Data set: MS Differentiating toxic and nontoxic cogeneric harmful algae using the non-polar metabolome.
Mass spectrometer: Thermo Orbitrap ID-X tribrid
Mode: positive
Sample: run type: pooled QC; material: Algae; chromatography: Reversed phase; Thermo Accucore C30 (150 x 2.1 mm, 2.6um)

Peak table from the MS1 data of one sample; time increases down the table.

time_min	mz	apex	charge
7.69	847.679	3.7e6	1
7.69	778.692	1.2e6	1
7.69	1525.421	1.0e6	1
7.69	1747.387	5.9e5	1
7.70	1433.015	4.2e6	1
7.70	1572.124	2.5e6	1
7.70	845.733	2.5e6	1
7.70	854.724	2.2e6	1
7.70	1132.854	1.5e6	1
7.70	1641.397	1.2e6	1
7.70	1615.382	1.0e6	1
7.70	1698.056	8.7e5	-
7.70	1038.885	6.9e5	1
7.70	1646.353	5.8e5	1
7.70	1667.412	1.2e6	1
7.70	890.781	8.9e5	-
7.70	875.854	6.7e5	-
7.70	872.771	5.7e5	-
7.71	897.774	1.3e6	-
7.71	1460.035	6.1e5	-
7.72	950.729	1.1e6	-
7.73	1028.864	4.2e6	1
7.73	1769.459	2.7e6	1
7.73	902.760	2.4e6	1
7.73	1717.429	1.6e6	1
7.73	972.801	1.4e6	1
7.73	1743.444	1.4e6	1
7.73	752.692	1.1e6	1
7.73	940.797	8.0e5	-
7.73	682.614	7.4e5	-
7.73	1876.454	6.7e5	-
7.73	956.771	5.4e5	-
7.74	824.771	2.8e6	1
7.74	1845.490	2.7e6	1
7.74	974.817	2.1e6	1
7.74	804.708	1.9e6	-
7.74	173.448	1.7e6	-
7.74	1793.459	1.3e6	1
7.74	769.711	1.1e6	-
7.74	872.752	9.8e5	-
7.74	941.827	8.6e5	-
7.74	1146.848	7.4e5	-
7.74	1972.540	7.0e5	1
7.74	1591.381	6.7e5	-
7.74	495.441	6.3e5	-
7.74	957.774	6.2e5	-
7.74	894.812	5.9e5	-
7.75	1895.506	4.3e6	1
7.75	947.779	2.9e6	1
7.75	1022.817	2.1e6	1
7.75	1024.833	2.0e6	1
7.75	837.774	1.8e6	-
7.75	1692.417	1.6e6	-
7.75	1050.849	1.0e6	1
7.75	881.743	8.9e5	-
7.75	1901.465	8.0e5	-
7.75	1924.462	7.8e5	1
7.75	573.488	6.8e5	-
7.76	1919.507	4.5e6	1
7.76	1945.522	3.1e6	1
7.76	999.741	2.8e6	1
7.76	998.798	1.6e6	-
7.76	850.786	1.5e6	-
7.76	964.833	1.1e6	-
7.76	1851.449	9.8e5	-
7.76	623.504	9.6e5	-
7.76	1010.817	8.1e5	1
7.77	1134.870	2.6e6	1
7.77	173.448	1.9e6	-
7.77	1825.434	1.2e6	1
7.77	960.802	8.6e5	1
7.77	1874.446	8.1e5	1
7.77	1009.797	8.1e5	-
7.77	771.648	7.6e5	-
7.77	1971.536	6.6e5	-
7.78	836.771	2.8e6	-
7.78	880.739	1.7e6	-
7.78	986.817	1.7e6	1
7.78	745.632	8.9e5	-
7.78	1000.833	8.2e5	1
7.78	989.700	6.6e5	1
7.79	1472.093	4.5e6	1
7.79	940.824	2.9e6	-
7.79	851.790	1.1e6	-
7.79	1693.426	1.0e6	1
7.79	1435.158	6.7e5	1
7.79	1446.077	6.5e5	-
7.80	1498.109	1.4e6	1
7.81	871.749	4.5e6	-
7.81	478.389	4.1e6	-
7.81	896.771	3.3e6	1
7.81	820.739	2.1e6	-
7.81	889.668	5.7e5	-
7.81	1599.028	5.4e5	-
7.82	1599.440	1.1e6	1
7.82	1643.409	9.6e5	1
7.82	805.711	8.9e5	-
7.82	1617.397	6.7e5	1
7.82	797.663	3.9e6	1
7.82	875.701	9.6e5	-
7.82	1643.508	9.2e5	1
7.82	1567.381	5.9e5	1
7.82	1642.507	5.4e5	-
7.83	847.679	3.2e6	1
7.83	492.405	1.9e6	1
7.83	1025.757	1.3e6	1
7.84	1090.880	1.1e6	1
7.84	1105.899	6.5e5	1
7.84	1104.896	5.7e5	-
7.85	1148.864	2.4e6	1
7.85	946.786	2.3e6	-
7.85	928.775	2.0e6	1
7.85	856.739	1.7e6	1
7.85	1160.885	1.5e6	1
7.85	925.726	1.3e6	1
7.85	866.781	1.0e6	1
7.85	1046.817	8.8e5	1
7.85	974.854	7.1e5	1
7.85	948.802	6.5e5	1
7.85	1586.161	6.1e5	1
7.86	904.775	4.2e6	1
7.86	932.770	2.4e6	1
7.86	990.848	1.9e6	-
7.86	975.741	1.7e6	1
7.86	1136.885	1.7e6	1
7.86	880.718	1.6e6	1
7.86	830.724	9.6e5	1
7.87	906.755	3.6e6	1
7.87	1040.864	2.4e6	1
7.87	1054.880	1.6e6	1
7.87	946.776	1.4e6	-
7.87	1072.833	1.0e6	1
7.88	849.694	3.4e6	1
7.89	823.679	4.0e6	1
7.89	847.749	3.9e6	1
7.89	892.797	1.7e6	1
7.89	876.766	1.0e6	1
7.89	1847.506	5.5e5	-
7.89	827.712	5.4e5	-
7.90	1645.428	4.1e6	1
7.90	901.716	1.9e6	-
7.90	549.488	1.6e6	1
7.90	1848.509	1.1e6	-
7.90	860.771	8.6e5	-
7.90	915.684	7.4e5	-
7.91	1619.413	3.9e6	1
7.91	926.781	1.3e6	1
7.91	1644.417	1.2e6	-
7.91	900.801	1.2e6	-
7.91	1487.112	1.2e6	-
7.91	935.781	1.1e6	-
7.91	1726.411	1.0e6	1
7.91	936.801	8.2e5	-
7.91	545.457	7.0e5	-
7.91	840.765	5.6e5	-
7.92	950.817	3.6e6	1
7.92	523.472	1.7e6	-
7.92	874.786	1.7e6	1
7.92	1700.399	1.5e6	1
7.92	909.767	9.7e5	-
7.93	925.805	1.7e6	1
7.93	1693.428	1.5e6	1
7.93	1675.388	1.3e6	1
7.93	1513.463	1.0e6	1
7.93	891.812	9.5e5	-
7.93	1112.885	7.9e5	1
7.93	595.472	6.3e5	-
7.93	1851.436	6.0e5	-
7.93	1516.461	5.8e5	-
7.93	780.708	2.4e6	-
7.93	1750.415	1.9e6	1
7.93	754.692	1.3e6	1
7.93	1475.200	1.2e6	1
7.93	536.438	1.1e6	-
7.93	1724.399	9.3e5	1
7.93	937.805	8.5e5	-
7.93	1486.108	7.2e5	-
7.94	173.448	1.9e6	-
7.94	1776.431	1.1e6	1
7.94	910.786	9.1e5	1
7.94	1502.219	8.7e5	-
7.95	1674.458	1.2e6	1
7.95	1750.480	8.9e5	-
7.96	1797.490	2.1e6	1
7.96	764.749	1.7e6	1
7.96	998.808	1.6e6	-
7.96	791.768	1.2e6	-
7.96	1718.526	7.4e5	-
7.96	781.711	7.0e5	-
7.96	1024.869	6.5e5	-
7.97	1016.864	3.3e6	1
7.97	766.650	1.4e6	1
7.97	877.870	1.2e6	1
7.97	851.854	1.2e6	1
7.97	1066.879	5.4e5	-
7.98	1174.880	2.7e6	1
7.98	1030.880	2.0e6	1
7.98	974.817	1.0e6	1
7.98	1098.849	7.4e5	1
7.98	891.885	7.2e5	1
7.98	865.870	7.1e5	1
7.98	1849.520	5.7e5	-
7.98	1000.869	5.3e5	-
7.99	1162.901	2.4e6	1
7.99	1823.506	1.4e6	1
7.99	1187.904	1.3e6	-
7.99	1054.880	1.3e6	1
7.99	1851.529	7.8e5	1
7.99	1828.461	6.0e5	1
7.99	962.817	6.0e5	1
8.00	949.805	2.3e6	-
8.00	951.741	2.0e6	1
8.00	932.770	1.3e6	1
8.00	1041.868	9.4e5	-
8.00	1779.449	6.2e5	-
8.01	478.389	4.4e6	1
8.01	944.770	4.3e6	1
8.01	975.741	1.3e6	1
8.01	902.760	6.7e5	1
8.01	998.818	6.0e5	1
8.01	436.342	5.3e5	-
8.02	492.405	2.0e6	1
8.02	1138.901	1.6e6	1
8.02	1186.901	1.5e6	-
8.02	458.420	6.8e5	1
8.04	980.864	3.6e6	1
8.04	901.726	2.6e6	1
8.04	1697.460	2.1e6	1
8.04	1750.485	1.7e6	-
8.04	924.802	1.6e6	-
8.04	1600.177	1.3e6	1
8.04	1775.494	1.2e6	-
8.04	1728.430	1.1e6	1
8.04	1702.415	9.1e5	1
8.04	849.694	4.2e6	1
8.04	1048.833	2.4e6	-
8.04	899.783	2.0e6	1
8.04	806.724	1.1e6	1
8.04	874.767	9.2e5	-
8.05	934.786	1.8e6	1
8.05	1164.917	1.1e6	-
8.05	1270.974	7.6e5	-
8.05	1205.851	7.0e5	1
8.06	908.770	3.6e6	1
8.06	972.802	3.5e6	1
8.06	1189.920	1.9e6	-
8.06	858.755	1.6e6	1
8.06	976.869	1.3e6	1
8.06	1500.124	1.2e6	1
8.06	961.762	1.0e6	1
8.06	990.885	9.0e5	-
8.06	984.838	6.5e5	1
8.07	832.739	2.7e6	1
8.07	1621.429	2.5e6	1
8.07	1647.444	2.2e6	1
8.07	1026.885	2.2e6	1
8.07	1748.478	2.0e6	1
8.07	978.849	1.9e6	-
8.07	852.765	1.6e6	1
8.07	1040.901	1.2e6	1
8.07	1626.384	8.3e5	1
8.07	1652.399	8.2e5	1
8.07	808.755	7.3e5	1
8.07	707.634	6.0e5	1
8.08	1671.444	1.2e6	1
8.08	1165.920	9.6e5	-
8.08	1791.546	6.4e5	1
8.09	850.786	3.7e6	1
8.09	1188.916	2.7e6	-
8.09	495.441	1.9e6	1
8.09	1733.497	1.5e6	1
8.09	1751.482	1.0e6	1
8.09	1185.000	8.1e5	1
8.09	835.751	6.0e5	-
8.09	1683.481	5.9e5	1
8.10	1576.369	4.6e6	1
8.10	1550.353	2.9e6	1
8.10	882.755	2.8e6	1
8.10	549.488	2.1e6	1
8.10	1519.382	1.7e6	1
8.10	836.770	9.9e5	1
8.10	867.666	7.6e5	-
8.10	1501.350	5.5e5	-
8.11	773.663	2.8e6	1
8.11	523.472	1.1e6	-
8.12	971.789	2.4e6	1
8.12	1602.383	1.0e6	1
8.13	1451.302	2.6e6	1
8.13	1597.428	2.5e6	1
8.13	1673.459	1.8e6	1
8.13	1679.418	1.0e6	1
8.13	1628.399	8.6e5	1
8.13	1678.413	5.4e5	-
8.14	1482.273	2.1e6	1
8.14	854.760	1.6e6	1
8.15	1623.444	2.2e6	1
8.15	1024.833	1.4e6	1
8.15	1090.903	1.0e6	1
8.15	1727.498	9.0e5	1
8.15	1077.858	9.0e5	-
8.15	741.654	8.5e5	1
8.15	1776.510	6.3e5	-
8.15	1529.348	4.1e6	1
8.15	980.864	3.5e6	1
8.15	1579.364	2.7e6	1
8.15	727.638	2.0e6	1
8.15	1699.475	1.8e6	1
8.15	1649.458	1.7e6	1
8.15	1725.491	1.2e6	-
8.15	944.770	1.1e6	1
8.15	924.803	1.0e6	-
8.15	742.675	1.0e6	1
8.15	1584.319	8.2e5	1
8.15	1140.916	7.5e5	-
8.15	1144.927	5.9e5	-
8.15	1082.911	5.6e5	1
8.15	1878.556	5.5e5	1
8.15	1068.895	5.4e5	-
8.16	756.690	3.1e6	1
8.16	1388.176	2.8e6	1
8.16	902.729	1.8e6	-
8.16	954.849	1.6e6	1
8.16	1553.348	1.5e6	1
8.16	932.855	1.2e6	-
8.16	726.643	8.6e5	1
8.16	850.766	8.4e5	1
8.16	876.802	7.8e5	1
8.16	827.701	7.3e5	-
8.16	1069.899	7.0e5	-
8.16	1086.870	5.6e5	-
8.17	1118.911	1.5e6	1
8.17	1534.304	1.1e6	1
8.17	547.472	5.7e5	-
8.17	1705.434	5.6e5	-
8.18	1508.288	2.2e6	1
8.18	875.710	1.2e6	-
8.18	1132.927	1.2e6	1
8.18	173.449	1.0e6	-
8.18	1558.304	5.5e5	1
8.19	1053.788	1.3e6	1
8.19	849.774	9.4e5	-
8.20	825.694	3.3e6	1
8.20	1202.911	1.5e6	1
8.20	982.822	1.3e6	1
8.20	1088.885	1.2e6	1
8.20	906.791	1.1e6	-
8.20	1214.932	1.1e6	1
8.20	894.813	8.7e5	1
8.21	1190.932	1.5e6	1
8.21	958.822	1.3e6	1
8.21	1114.901	1.3e6	1
8.21	493.408	6.3e5	-
8.22	1799.483	3.5e6	1
8.22	1822.497	7.0e5	1
8.22	1866.564	5.8e5	1
8.22	1556.366	5.4e5	-
8.23	877.726	3.5e6	1
8.24	1794.485	3.7e6	1
8.24	954.791	3.4e6	1
8.24	972.802	2.1e6	1
8.25	1701.490	4.2e6	1
8.25	851.710	3.1e6	1
8.25	901.805	2.5e6	1
8.25	976.833	1.9e6	-
8.25	1757.465	1.2e6	-
8.25	964.833	1.2e6	1
8.25	1782.475	1.1e6	1
8.25	928.833	1.1e6	1
8.25	943.715	9.0e5	1
8.25	904.776	8.4e5	1
8.25	1004.864	5.7e5	-
8.25	1218.954	5.7e5	-
8.26	918.840	3.2e6	-
8.26	929.748	2.2e6	1
8.26	1833.497	1.6e6	-
8.26	952.813	8.6e5	-
8.26	995.729	5.4e5	-
8.27	1675.476	3.0e6	1
8.27	1166.932	1.5e6	-
8.27	964.816	1.3e6	-
8.27	1879.569	1.2e6	1
8.27	1835.503	6.1e5	-
8.27	1851.442	5.8e5	-
8.27	173.448	2.2e6	-
8.27	979.852	2.0e6	-
8.27	903.821	1.2e6	-
8.27	573.488	8.3e5	-
8.27	888.802	5.7e5	-
8.28	856.775	3.7e6	1
8.28	1832.493	2.0e6	-
8.28	808.739	1.6e6	-
8.28	963.812	1.2e6	-
8.28	876.783	1.2e6	-
8.28	1699.476	9.0e5	1
8.29	951.821	4.0e6	1
8.29	995.874	3.2e6	1
8.29	577.519	1.8e6	1
8.29	551.504	1.1e6	-
8.29	1758.469	1.0e6	1
8.29	875.790	8.9e5	-
